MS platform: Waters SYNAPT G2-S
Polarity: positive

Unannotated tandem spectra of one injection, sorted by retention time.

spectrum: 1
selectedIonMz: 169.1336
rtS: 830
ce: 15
          m/z (Th) Relative intensity
-------------------------------------
          157.1028                100
          167.0711                 63
          151.1219                 54
          137.0831                 43
          128.0524                 26

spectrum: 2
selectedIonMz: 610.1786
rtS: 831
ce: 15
          m/z (Th) Relative intensity
-------------------------------------
          355.0695                100
          266.9986                 50
          356.0719                 38
          268.0014                 34
          281.0515                 20
          282.0507                 17
          221.0826                 14
          386.9528                 12
          473.3194                 11
          231.0407                 11
          341.0242                 10
          412.0493                  9
          221.0881                  9
          400.9884                  9
          384.9539                  9
          597.5780                  9
          401.9919                  8
          267.0215                  8
          265.0253                  8
          179.0482                  8
          368.7683                  8
          254.2052                  7
          306.0745                  7
          300.8066                  7
          417.0374                  7
          207.0303                  7
          344.9748                  6
          124.1129                  6

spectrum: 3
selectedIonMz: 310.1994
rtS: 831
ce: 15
          m/z (Th) Relative intensity
-------------------------------------
          142.8862                100
          105.0712                 87
          104.0569                 57
          227.9350                 56
          212.1412                 46
          148.1133                 43
          164.1047                 41
          230.0918                 41
          130.0628                 39
          293.1935                 39
          108.0463                 37
          270.9823                 36
          273.1750                 36
          283.1831                 34
          152.0706                 33
          178.0862                 32
          170.0259                 30
          122.0973                 29
          253.9483                 29
          160.0393                 28
          215.0030                 28
          234.9384                 27
          204.1474                 26
          292.1945                 26
          281.0496                 25
          284.9992                 24
          281.0442                 23
          109.1026                 23

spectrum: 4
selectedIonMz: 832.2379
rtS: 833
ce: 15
          m/z (Th) Relative intensity
-------------------------------------
          355.0689                100
          281.0513                 75
          221.0845                 53
          266.9998                 45
          341.0173                 36
          356.0708                 34
          357.0673                 28
          147.0666                 23
          207.0306                 18
          326.9625                 18
          400.9841                 18
          283.0462                 16
          282.0504                 15
          429.0945                 11
          222.0849                 11
          761.7458                 11
          832.2310                  9
          429.0829                  9
          796.0021                  9
          415.0323                  8
          430.0916                  8
          268.0006                  7
          225.0428                  7
          415.0423                  6
          149.0441                  6
          327.9700                  6
          342.0139                  5
          641.9177                  5

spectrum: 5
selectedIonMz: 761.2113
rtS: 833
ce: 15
          m/z (Th) Relative intensity
-------------------------------------
          282.0507                100
          281.0500                 91
          283.0457                 69
          343.0167                 56
          341.0159                 31
          207.0312                 30
          212.1485                 26
          342.0184                 26
          208.0342                 26
          221.0798                 24
          417.0289                 21
          544.0245                 21
          326.9655                 20
          506.1077                 20
          505.1074                 19
          266.9977                 19
          344.0152                 18
          326.9783                 18
          342.0109                 18
          761.2209                 18
          431.0828                 17
          503.1056                 17
          147.0680                 17
          355.0661                 16
          283.0565                 16
          187.8755                 15
          225.0421                 15
          504.1076                 15

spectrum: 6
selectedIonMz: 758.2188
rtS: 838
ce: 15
          m/z (Th) Relative intensity
-------------------------------------
          281.0508                100
          341.0168                 45
          355.0681                 28
          221.0839                 27
          282.0492                 27
          147.0660                 21
          207.0321                 20
          503.1021                 17
          415.0367                 15
          429.0879                 15
          342.0178                 15
          283.0476                 13
          266.9976                 12
          326.9671                 11
          149.0450                 11
          758.2225                 10
          430.0844                  7
          324.9884                  6
          343.0183                  6
          431.0858                  5
          265.0169                  5
          505.0975                  5
          416.0376                  5
          356.0713                  5
          222.0837                  5
          299.0571                  5
          327.9695                  5
          417.0341                  4

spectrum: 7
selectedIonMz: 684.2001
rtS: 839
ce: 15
          m/z (Th) Relative intensity
-------------------------------------
          341.0161                100
          221.0848                 35
          429.0889                 34
          355.0726                 33
          324.9879                 29
          267.0002                 27
          207.0322                 27
          281.0506                 22
          147.0663                 18
          342.0193                 18
          430.0861                 16
          356.0690                 16
          431.0846                 14
          400.9798                 13
          355.0666                 12
          266.9939                 11
          343.0111                  8
          208.0320                  6
          684.2057                  6
          651.8499                  5
          282.0513                  5
          342.0254                  5
          325.9906                  5
          401.9758                  5
          268.9947                  5
          384.9527                  5
          489.0505                  4
          209.0309                  4

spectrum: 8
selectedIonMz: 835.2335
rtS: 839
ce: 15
          m/z (Th) Relative intensity
-------------------------------------
          281.0494                100
          357.0690                 90
          356.0709                 81
          355.0730                 74
          355.0652                 70
          282.0529                 62
          221.0822                 53
          357.0621                 52
          221.0891                 50
          343.0138                 47
          358.0703                 42
          283.0508                 30
          149.0461                 27
          358.0634                 26
          147.0671                 24
          268.9983                 24
          223.0850                 24
          223.0800                 23
          184.0744                 22
          341.0175                 22
          835.2331                 21
          825.4040                 19
          266.9997                 18
          328.9633                 17
          768.8365                 16
          580.1252                 16
          334.7864                 16
          207.0310                 15

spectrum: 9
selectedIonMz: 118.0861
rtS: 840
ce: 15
          m/z (Th) Relative intensity
-------------------------------------
          118.0858                100

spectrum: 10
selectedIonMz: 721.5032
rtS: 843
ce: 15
          m/z (Th) Relative intensity
-------------------------------------
          607.9999                100
          591.9102                 92
          703.9279                 78
          706.0711                 59
          664.3235                 54
          604.2415                 52
          491.2234                 51
          100.0652                 49
          240.1323                 49
          495.3127                 46
          382.7392                 45
          713.2979                 39
          476.2157                 38
          664.2540                 38
          696.3082                 37
          517.0098                 36
          560.2157                 35
          144.9281                 34
          571.8942                 34
          222.8247                 33
          549.9241                 33
          390.2093                 32
          444.3989                 32
          146.0590                 30
          209.1188                 30
          256.7373                 29
          708.3843                 29
          154.1230                 28

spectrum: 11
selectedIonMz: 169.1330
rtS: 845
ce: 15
          m/z (Th) Relative intensity
-------------------------------------
          136.0447                100
          151.0857                 61
          139.0117                 52
          140.0285                 52
          140.1543                 52
          153.9615                 50
          107.0958                 48
          105.9478                 46
          122.9568                 41
          106.0628                 39
          116.0622                 35
          139.9438                 35
          140.9016                 33
          140.9682                 30

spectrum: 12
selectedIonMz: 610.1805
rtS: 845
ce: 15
          m/z (Th) Relative intensity
-------------------------------------
          355.0711                100
          266.9977                 64
          281.0507                 61
          221.0857                 37
          356.0720                 37
          326.9652                 36
          267.9967                 23
          357.0653                 21
          267.0035                 16
          283.0499                 16
          269.0029                 15
          356.0614                 14
          477.0164                 13
          248.9875                 11
          461.8219                 10
          235.1163                 10
          147.0663                 10
          357.0782                 10
          384.9530                  9
          574.7885                  9
          515.8639                  8
          293.9773                  8
          284.0485                  8
          191.9976                  8
          328.9805                  8
          567.6662                  8
          373.2831                  8
          610.1787                  8

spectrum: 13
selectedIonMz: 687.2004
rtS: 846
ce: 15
          m/z (Th) Relative intensity
-------------------------------------
          207.0314                100
          343.0090                 94
          431.0866                 94
          221.0836                 73
          343.0186                 73
          344.0130                 71
          342.0166                 69
          529.5511                 67
          430.0882                 63
          268.9987                 52
          341.0166                 51
          357.0670                 50
          266.9949                 50
          282.0490                 48
          357.0773                 44
          341.0243                 41
          326.9891                 40
          468.8274                 38
          268.9942                 36
          223.0882                 32
          223.0819                 32
          351.6942                 32
          432.0808                 31
          429.0899                 30
          651.0464                 26
          356.0747                 26
          672.5801                 26
          529.3038                 25

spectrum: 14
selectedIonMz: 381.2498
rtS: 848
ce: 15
          m/z (Th) Relative intensity
-------------------------------------
          169.1852                100
          136.0836                 98
          170.0972                 79
          238.1451                 70
          209.1184                 67
          225.1446                 67
          325.3161                 67
          201.1648                 65
          240.2305                 65
          186.9132                 61
          338.2495                 61
          327.0795                 58
          202.8879                 56
          152.0626                 54
          225.9505                 54
          195.1198                 49
          149.0990                 47
          344.1910                 47
          172.1032                 44
          212.1057                 44
          214.1700                 44
          339.2911                 44
          138.9536                 42
          241.0154                 42
          314.9598                 37
          105.0736                 35
          247.0852                 35
          197.0909                 33

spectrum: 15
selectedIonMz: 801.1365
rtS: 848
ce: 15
          m/z (Th) Relative intensity
-------------------------------------
          729.9462                100
          391.1967                 88
          422.2419                 82
          753.8347                 75
          426.1661                 68
          473.1308                 66
          578.5988                 62
          185.0781                 60
          712.5456                 57
          745.5516                 57
          798.5883                 57
          386.7941                 53
          149.0738                 51
          686.4251                 51
          742.2114                 51
          691.7827                 49
          136.0783                 47
          732.9766                 43
          733.1693                 40
          209.0267                 38
          404.7994                 37
          626.7214                 37
          122.0223                 34
          684.3021                 34
          709.5427                 32
          409.1600                 31
          424.2240                 29
          654.6324                 29

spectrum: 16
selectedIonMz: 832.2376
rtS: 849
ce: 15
          m/z (Th) Relative intensity
-------------------------------------
          355.0690                100
          281.0501                 72
          221.0843                 46
          266.9973                 20
          341.0179                 19
          282.0524                 18
          207.0324                 17
          356.0722                 16
          147.0657                 15
          832.2383                 14
          400.9836                 11
          222.0853                 11
          326.9656                  9
          356.0639                  8
          207.0260                  7
          268.0027                  7
          341.0086                  7
          503.1068                  7
          415.0294                  7
          705.1075                  6
          342.0187                  6
          789.4783                  6
          327.9696                  6
          283.0477                  6
          324.9868                  5
          443.0101                  5
          429.0835                  4
          223.0819                  4

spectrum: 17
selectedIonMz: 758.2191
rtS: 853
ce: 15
          m/z (Th) Relative intensity
-------------------------------------
          281.0502                100
          341.0169                 43
          221.0843                 30
          282.0500                 24
          147.0661                 21
          429.0881                 16
          207.0309                 15
          503.1059                 14
          355.0685                 13
          266.9997                 10
          342.0180                  9
          283.0515                  9
          149.0448                  9
          326.9642                  9
          758.2231                  8
          415.0336                  8
          324.9863                  7
          283.0440                  7
          265.0200                  7
          505.0985                  6
          416.0367                  6
          326.9751                  4
          343.0125                  4
          430.0902                  4
          222.0871                  4
          208.0305                  4
          417.0303                  4
          415.0421                  4

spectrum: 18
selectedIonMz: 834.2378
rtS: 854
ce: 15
          m/z (Th) Relative intensity
-------------------------------------
          281.0507                100
          355.0699                 87
          356.0688                 58
          357.0667                 55
          266.9975                 49
          221.0857                 47
          283.0461                 34
          282.0520                 30
          341.0226                 27
          834.2379                 27
          357.0753                 21
          222.0857                 21
          342.0127                 21
          283.0544                 16
          147.0658                 15
          343.0120                 15
          415.0387                 15
          400.9816                 15
          341.0114                 14
          207.0314                 13
          223.0837                 12
          268.9971                 12
          358.0642                 11
          120.9896                 11
          402.9812                 11
          267.9995                 11
          494.3742                  9
          208.0329                  9

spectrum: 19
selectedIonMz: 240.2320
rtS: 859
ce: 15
          m/z (Th) Relative intensity
-------------------------------------
          207.0623                100
          173.0959                 78
          229.0968                 78
          240.2335                 67
          126.0913                 66
          181.0782                 66
          193.1344                 63
          198.0911                 61
          221.1341                 61
          179.1395                 56
          102.9434                 54
          143.1555                 54
          182.9243                 46
          224.0922                 44
          226.1564                 44
          152.0748                 41
          138.9848                 39
          186.1193                 39
          197.0455                 39
          186.1021                 37
          196.1427                 37
          195.1518                 34
          222.0082                 34

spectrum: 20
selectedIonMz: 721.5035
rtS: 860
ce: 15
          m/z (Th) Relative intensity
-------------------------------------
          632.6799                100
          442.0700                 82
          596.7930                 74
          694.0546                 62
          381.3150                 57
          671.4414                 54
          693.9454                 52
          721.4927                 49
          712.3778                 46
          349.2031                 43
          707.3027                 43
          637.5273                 42
          228.2071                 40
          379.3723                 40
          550.7118                 38
          105.0688                 37
          542.0530                 37
          236.1446                 35
          584.5636                 35
          633.7648                 35
          631.5740                 34
          321.0961                 33
          642.5597                 33
          696.8861                 33
          451.3891                 31
          315.1555                 30
          396.8163                 30
          628.7888                 30

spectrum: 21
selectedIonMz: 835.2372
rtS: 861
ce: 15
          m/z (Th) Relative intensity
-------------------------------------
          355.0690                100
          357.0655                 70
          281.0516                 66
          341.0160                 52
          356.0708                 45
          266.9999                 40
          267.9978                 34
          223.0804                 29
          221.0865                 24
          282.0518                 22
          283.0505                 22
          356.0632                 19
          284.0525                 19
          726.8551                 18
          222.0853                 17
          148.0666                 16
          147.0649                 16
          342.0177                 16
          817.7454                 16
          795.3936                 15
          343.0157                 14
          728.1523                 13
          341.0238                 12
          359.0589                 12
          358.0704                 11
          740.9821                 11
          208.0366                 11
          503.1038                 11

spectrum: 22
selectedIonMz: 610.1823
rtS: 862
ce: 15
          m/z (Th) Relative intensity
-------------------------------------
          355.0678                100
          266.9995                 71
          221.0820                 58
          147.0665                 32
          357.0647                 31
          400.9848                 29
          281.0504                 23
          356.0723                 21
          347.0060                 16
          344.9712                 16
          207.0314                 15
          268.9983                 14
          489.0483                 13
          267.9989                 12
          401.9804                 11
          528.9725                 11
          357.0745                 10
          468.1508                 10
          222.0910                  9
          234.2956                  9
          553.3352                  9
          423.2553                  8
          544.1640                  8
          222.0851                  8
          282.0444                  8
          292.7969                  8
          326.9637                  8
          209.0336                  7

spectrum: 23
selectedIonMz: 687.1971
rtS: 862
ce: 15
          m/z (Th) Relative intensity
-------------------------------------
          357.0665                100
          343.0150                100
          341.0161                 72
          281.0527                 54
          207.0290                 52
          208.0351                 42
          431.0947                 39
          342.0185                 39
          619.9039                 39
          148.0696                 35
          129.1025                 35
          207.0368                 33
          222.0876                 29
          284.0463                 29
          223.0796                 28
          659.2816                 28
          215.2206                 25
          227.2012                 24
          400.9817                 24
          267.0012                 24
          355.0656                 23
          605.1061                 22
          430.0897                 21
          344.0067                 21
          431.0800                 20
          210.0276                 20
          355.0736                 18
          209.0323                 18

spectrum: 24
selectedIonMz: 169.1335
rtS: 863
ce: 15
          m/z (Th) Relative intensity
-------------------------------------
          157.0879                100
          153.0462                 80
          127.0563                 73
          151.1258                 64
          156.0856                 33

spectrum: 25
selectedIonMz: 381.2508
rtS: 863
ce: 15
          m/z (Th) Relative intensity
-------------------------------------
          255.1735                100
          184.0765                 90
          240.2298                 88
          153.0526                 84
          175.1355                 75
          141.0692                 65
          196.1228                 61
          212.2408                 55
          251.1820                 55
          359.7033                 55
          264.1790                 51
          268.1618                 45
          324.2328                 43
          362.1719                 43
          220.2084                 41
          344.8051                 39
          354.6621                 39
          142.0771                 37
          147.0092                 37
          200.1063                 37
          227.0642                 37
          282.1880                 37
          353.2056                 37
          366.8868                 37
          295.1043                 35
          309.1571                 35
          149.1346                 33
          322.1442                 33

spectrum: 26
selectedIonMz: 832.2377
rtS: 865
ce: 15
          m/z (Th) Relative intensity
-------------------------------------
          355.0689                100
          281.0512                 62
          221.0837                 41
          266.9990                 34
          356.0702                 34
          357.0660                 24
          341.0173                 17
          400.9803                 17
          147.0665                 17
          207.0313                 15
          222.0841                 10
          415.0347                 10
          282.0499                  9
          429.0847                  9
          832.2396                  8
          326.9628                  8
          326.9687                  8
          342.0163                  8
          208.0323                  7
          283.0473                  6
          343.0136                  6
          341.0084                  6
          147.0622                  6
          416.0374                  5
          223.0815                  5
          268.0023                  5
          783.7646                  4
          291.1010                  4

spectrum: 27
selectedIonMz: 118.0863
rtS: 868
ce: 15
          m/z (Th) Relative intensity
-------------------------------------
          118.0876                100
          118.1986                 62

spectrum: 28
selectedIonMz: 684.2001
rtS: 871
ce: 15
          m/z (Th) Relative intensity
-------------------------------------
          341.0156                100
          429.0867                 48
          355.0662                 35
          221.0851                 33
          342.0194                 30
          207.0307                 28
          281.0493                 27
          343.0155                 26
          400.9839                 20
          147.0658                 18
          324.9873                 14
          266.9969                 11
          344.0139                 10
          684.1970                  9
          149.0452                  9
          222.0854                  8
          430.0810                  8
          429.1000                  7
          208.0338                  7
          282.0492                  6
          359.0260                  6
          285.0102                  6
          267.0055                  6
          325.9810                  6
          225.0454                  6
          295.1007                  6
          267.9999                  5
          535.2137                  5

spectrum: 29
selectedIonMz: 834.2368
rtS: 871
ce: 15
          m/z (Th) Relative intensity
-------------------------------------
          355.0687                100
          281.0504                 88
          221.0848                 33
          282.0495                 32
          357.0649                 28
          266.9958                 28
          356.0688                 25
          283.0470                 20
          341.0182                 18
          834.2332                 17
          147.0651                 15
          342.0163                 14
          207.0285                 14
          222.0869                  9
          431.0874                  8
          268.9950                  8
          223.0826                  7
          299.0636                  7
          207.0349                  7
          326.9632                  7
          267.9986                  7
          327.9702                  7
          148.0688                  7
          429.0831                  6
          358.0703                  6
          415.0338                  6
          328.9666                  6
          401.9854                  6

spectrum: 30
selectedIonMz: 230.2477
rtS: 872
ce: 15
          m/z (Th) Relative intensity
-------------------------------------
          212.2392                100
          230.2456                 82
          195.1484                 66
          144.0793                 43
          120.9644                 42
          161.0717                 40
          147.1121                 37
          203.1176                 34
          171.0678                 29
          201.0499                 28
          174.0927                 28
          149.0829                 26
          171.0579                 23
          156.0089                 21
          146.0934                 20
          132.0540                 19
          132.0847                 19
          173.1232                 19
          188.0804                 19
          213.0649                 19

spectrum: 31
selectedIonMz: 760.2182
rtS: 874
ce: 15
          m/z (Th) Relative intensity
-------------------------------------
          281.0499                100
          282.0509                 70
          341.0159                 41
          147.0654                 40
          283.0460                 33
          326.9642                 23
          342.0138                 21
          221.0847                 18
          342.0213                 17
          343.0153                 17
          221.0791                 17
          505.1019                 16
          430.0900                 14
          357.0681                 13
          355.0662                 13
          740.4434                 12
          148.0668                 12
          207.0325                 12
          429.0942                 12
          267.0008                 10
          356.0700                 10
          149.0429                 10
          283.0555                 10
          504.1037                  9
          267.9986                  9
          149.0627                  8
          416.0393                  8
          431.0846                  8

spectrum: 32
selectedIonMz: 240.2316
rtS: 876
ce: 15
          m/z (Th) Relative intensity
-------------------------------------
          105.0424                100
          134.0747                 98
          191.0018                 93
          195.0853                 86
          210.9880                 79
          158.0659                 73
          159.1212                 71
          158.0957                 68
          196.0996                 68
          123.0763                 57
          240.2298                 56
          128.0462                 54
          181.1705                 50
          143.0737                 45
          228.1641                 45
          200.0899                 43
          198.1045                 37
          141.0700                 36
          183.0765                 36
          159.0937                 32
          109.0476                 30

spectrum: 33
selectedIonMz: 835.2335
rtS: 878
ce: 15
          m/z (Th) Relative intensity
-------------------------------------
          357.0655                100
          356.0692                 87
          355.0718                 80
          281.0541                 78
          268.0002                 47
          267.0008                 39
          207.0330                 38
          341.0201                 37
          282.0535                 33
          283.0469                 32
          343.0157                 31
          835.2349                 30
          783.5113                 28
          355.0621                 27
          358.0713                 27
          148.0659                 26
          281.0451                 26
          284.0460                 25
          221.0818                 24
          147.0652                 23
          345.8521                 22
          636.7430                 21
          268.9924                 21
          829.6808                 20
          401.1898                 18
          686.2864                 18
          266.9945                 18
          326.9620                 17

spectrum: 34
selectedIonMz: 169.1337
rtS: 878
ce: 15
          m/z (Th) Relative intensity
-------------------------------------
          111.1474                100
          169.1359                 97
          110.0962                 82
          113.0721                 69
          136.0748                 49
          148.0258                 49
          104.9411                 41
          152.0880                 36

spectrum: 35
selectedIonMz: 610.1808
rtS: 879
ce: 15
          m/z (Th) Relative intensity
-------------------------------------
          147.0668                100
          355.0699                 99
          221.0852                 91
          266.9975                 75
          400.9785                 51
          355.0603                 44
          281.0477                 44
          267.0046                 34
          356.0750                 28
          400.9865                 28
          356.0629                 28
          326.9701                 27
          268.9962                 26
          222.0822                 24
          282.0550                 22
          339.6718                 22
          357.0652                 18
          463.5375                 18
          557.6023                 18
          446.2857                 17
          446.7428                 17
          267.0090                 17
          249.7687                 16
          343.8693                 16
          244.1554                 15
          472.2934                 14
          209.0302                 14
          149.0441                 13

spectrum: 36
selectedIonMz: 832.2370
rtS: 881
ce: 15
          m/z (Th) Relative intensity
-------------------------------------
          355.0702                100
          281.0495                 66
          221.0835                 48
          266.9988                 37
          356.0679                 31
          341.0174                 19
          282.0513                 17
          357.0704                 16
          415.0344                 15
          832.2351                 12
          429.0909                 12
          147.0656                 11
          207.0328                 10
          283.0482                  9
          357.0605                  9
          401.9882                  8
          326.9688                  8
          715.7208                  7
          400.9807                  7
          326.9611                  7
          268.0013                  7
          342.0190                  7
          341.0086                  7
          505.1077                  6
          343.0063                  5
          503.1039                  4
          343.0185                  4
          330.3672                  4

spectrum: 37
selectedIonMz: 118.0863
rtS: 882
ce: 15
          m/z (Th) Relative intensity
-------------------------------------
          102.1921                100
          118.0858                 37

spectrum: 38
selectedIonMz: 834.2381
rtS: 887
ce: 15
          m/z (Th) Relative intensity
-------------------------------------
          355.0689                100
          221.0857                 72
          281.0525                 58
          356.0727                 51
          357.0696                 47
          326.9650                 32
          341.0168                 26
          282.0475                 24
          357.0602                 24
          266.9987                 24
          356.0641                 24
          207.0316                 21
          282.0543                 21
          283.0487                 20
          147.0638                 19
          327.9633                 16
          342.0171                 14
          223.0795                 14
          834.2452                 13
          430.0944                 13
          343.0095                 13
          267.9999                 12
          343.0188                 11
          402.9801                 11
          222.0809                 10
          329.9602                 10
          208.0345                  9
          149.0447                  9

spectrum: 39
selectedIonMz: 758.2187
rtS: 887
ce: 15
          m/z (Th) Relative intensity
-------------------------------------
          281.0509                100
          341.0181                 52
          221.0846                 33
          282.0507                 20
          207.0330                 19
          326.9651                 17
          355.0696                 16
          147.0662                 16
          415.0361                 13
          266.9978                 12
          503.1034                 12
          283.0476                 12
          429.0830                 12
          758.2137                 12
          342.0174                 11
          504.1038                  8
          430.0838                  7
          299.0621                  7
          356.0674                  5
          324.9871                  5
          283.0539                  4
          267.0066                  4
          149.0424                  4
          429.0982                  4
          343.0146                  4
          265.0182                  4
          417.0289                  4
          268.0006                  4

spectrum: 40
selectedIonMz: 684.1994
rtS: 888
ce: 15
          m/z (Th) Relative intensity
-------------------------------------
          341.0172                100
          429.0881                 55
          207.0319                 38
          281.0509                 37
          342.0159                 33
          355.0681                 33
          221.0834                 33
          266.9995                 30
          430.0893                 17
          324.9876                 13
          343.0122                 13
          400.9782                 11
          268.9973                 10
          431.0846                 10
          208.0329                 10
          430.0802                 10
          281.0569                 10
          147.0663                  9
          684.1968                  9
          324.9819                  9
          356.0751                  9
          223.0787                  9
          282.0500                  9
          344.0160                  8
          222.0845                  8
          325.9863                  7
          268.0007                  6
          357.0665                  6

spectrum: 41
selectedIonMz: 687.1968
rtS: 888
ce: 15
          m/z (Th) Relative intensity
-------------------------------------
          343.0167                100
          221.0855                 49
          207.0329                 48
          221.0795                 44
          357.0610                 40
          344.0193                 37
          341.0215                 37
          342.0155                 35
          400.9810                 34
          552.7133                 33
          358.0631                 32
          549.4932                 30
          282.0538                 29
          432.0820                 29
          266.9974                 28
          687.1913                 27
          291.1471                 26
          281.0494                 24
          476.9970                 24
          404.0005                 23
          430.0895                 23
          344.0078                 23
          247.1883                 23
          498.2450                 22
          640.7438                 22
          433.0797                 21
          631.2524                 21
          223.0840                 21

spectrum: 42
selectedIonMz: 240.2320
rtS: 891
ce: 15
          m/z (Th) Relative intensity
-------------------------------------
          123.0800                100
          221.1671                 85
          100.1092                 75
          222.8699                 69
          131.0595                 52
          108.0421                 52
          211.1231                 46
          196.0994                 42
          108.0716                 42
          192.9947                 38
          163.1229                 38
          134.0614                 37
          110.0610                 33
          156.8612                 33
          148.0746                 31
          164.0831                 31
          188.1404                 31
          227.0876                 31
          228.1452                 31
          240.2355                 31
          143.0900                 29
          150.0916                 29
          154.0312                 29
          201.0872                 27
          208.0325                 27

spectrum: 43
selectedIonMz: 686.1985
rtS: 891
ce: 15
          m/z (Th) Relative intensity
-------------------------------------
          343.0150                100
          341.0158                 86
          222.0821                 74
          625.9592                 66
          342.0184                 64
          207.0315                 62
          281.0493                 54
          266.9975                 54
          223.0837                 44
          147.0640                 43
          357.0706                 40
          431.0859                 39
          355.0667                 37
          429.0879                 33
          345.0191                 29
          341.0231                 29
          432.0894                 26
          430.0885                 25
          356.0716                 23
          326.9818                 23
          221.0823                 22
          357.0620                 20
          402.9788                 19
          430.0957                 19
          221.0887                 17
          239.2939                 16
          620.8236                 16
          686.1979                 15

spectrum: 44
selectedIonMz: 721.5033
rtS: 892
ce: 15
          m/z (Th) Relative intensity
-------------------------------------
          670.2205                100
          617.1996                 76
          721.4942                 71
          721.5109                 50
          642.8127                 47
          709.3382                 47
          355.0682                 41
          520.3234                 38
          631.7337                 35
          442.2100                 33
          143.1170                 26
          596.6848                 26
          696.5538                 26
          380.3116                 25
          420.3996                 24
          417.6646                 23
          158.1179                 23
          494.6903                 22
          228.8986                 22
          477.6942                 22
          547.1751                 21
          700.9058                 21
          207.0784                 20
          502.2335                 20
          611.9481                 20
          685.4051                 20
          150.1013                 19
          586.7243                 19

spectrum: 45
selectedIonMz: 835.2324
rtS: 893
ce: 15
          m/z (Th) Relative intensity
-------------------------------------
          221.0837                100
          357.0651                 81
          281.0514                 76
          355.0660                 69
          725.5037                 67
          283.0500                 65
          266.9956                 57
          356.0697                 55
          799.7368                 46
          282.0522                 45
          343.0168                 45
          835.2401                 43
          358.0657                 37
          268.9953                 33
          777.4274                 32
          269.9959                 28
          401.9842                 25
          698.5125                 25
          281.0446                 24
          342.0171                 24
          223.0845                 24
          222.0869                 22
          691.5632                 21
          792.9119                 21
          284.0464                 20
          356.0634                 20
          402.9916                 20
          223.0765                 20

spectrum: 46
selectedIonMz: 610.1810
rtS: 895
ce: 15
          m/z (Th) Relative intensity
-------------------------------------
          355.0671                100
          266.9995                 78
          281.0502                 47
          355.0748                 45
          221.0828                 42
          356.0692                 38
          147.0665                 36
          578.7925                 33
          282.0518                 20
          401.9879                 16
          149.0449                 16
          357.0660                 15
          222.0875                 14
          400.9827                 11
          281.0612                 10
          148.0632                 10
          223.0780                 10
          415.0338                  9
          326.9663                  9
          269.0028                  9
          282.0454                  9
          225.0389                  8
          446.3138                  8
          358.0690                  8
          267.9980                  7
          208.0273                  7
          328.8159                  7
          403.6584                  7

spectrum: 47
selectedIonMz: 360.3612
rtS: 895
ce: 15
          m/z (Th) Relative intensity
-------------------------------------
          360.3619                100
          268.2953                 32
          327.9606                 16
          134.1136                 14
          119.0825                 13
          154.0796                 10
          345.2827                 10
          268.8208                  9
          119.0882                  8
          293.2527                  8
          106.0676                  8
          269.3012                  8
          242.1757                  7
          258.8773                  7
          217.1245                  7
          276.1414                  7
          145.0953                  6
          173.1080                  6
          272.1634                  6
          212.9433                  6
          231.1001                  6
          243.2071                  6
          184.0760                  6
          193.9073                  6
          228.8315                  6
          256.2617                  6
          296.9130                  6
          115.0526                  6

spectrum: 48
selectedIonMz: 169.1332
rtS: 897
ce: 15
          m/z (Th) Relative intensity
-------------------------------------
          169.1326                100
          116.8990                 37
          122.8665                 29
          111.0568                 26
          128.0616                 25
          154.0610                 20

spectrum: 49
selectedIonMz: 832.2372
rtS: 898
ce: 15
          m/z (Th) Relative intensity
-------------------------------------
          281.0512                100
          355.0688                 97
          221.0845                 59
          341.0172                 34
          356.0693                 33
          266.9987                 28
          207.0314                 21
          147.0658                 19
          282.0508                 18
          429.0857                 16
          357.0641                 16
          283.0503                 15
          415.0359                 15
          222.0855                 14
          149.0448                 11
          400.9866                 11
          326.9673                  9
          832.2418                  7
          416.0362                  7
          715.7633                  6
          327.9652                  6
          400.9790                  6
          342.0145                  5
          267.9979                  5
          342.0237                  5
          324.9904                  5
          505.1132                  5
          356.0585                  5

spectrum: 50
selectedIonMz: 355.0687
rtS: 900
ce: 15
          m/z (Th) Relative intensity
-------------------------------------
          267.0008                100
          126.1286                 95
          341.2853                 82
          181.1723                 81
          136.1129                 80
          268.9763                 70
          163.1180                 67
          250.9680                 67
          341.2717                 58
          251.9651                 48
          339.1808                 47
          289.2897                 46
          314.0470                 46
          268.9967                 41
          251.9594                 40
          224.9331                 40
          326.9935                 40
          268.0042                 39
          251.9719                 38
          252.9476                 37
          184.1123                 36
          340.1230                 36
          340.2318                 36
          254.9577                 35
          267.9980                 35
          133.0873                 34
          211.1491                 34
          226.1617                 34

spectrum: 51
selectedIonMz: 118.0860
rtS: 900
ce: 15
          m/z (Th) Relative intensity
-------------------------------------
          118.0852                100
          104.6635                 89
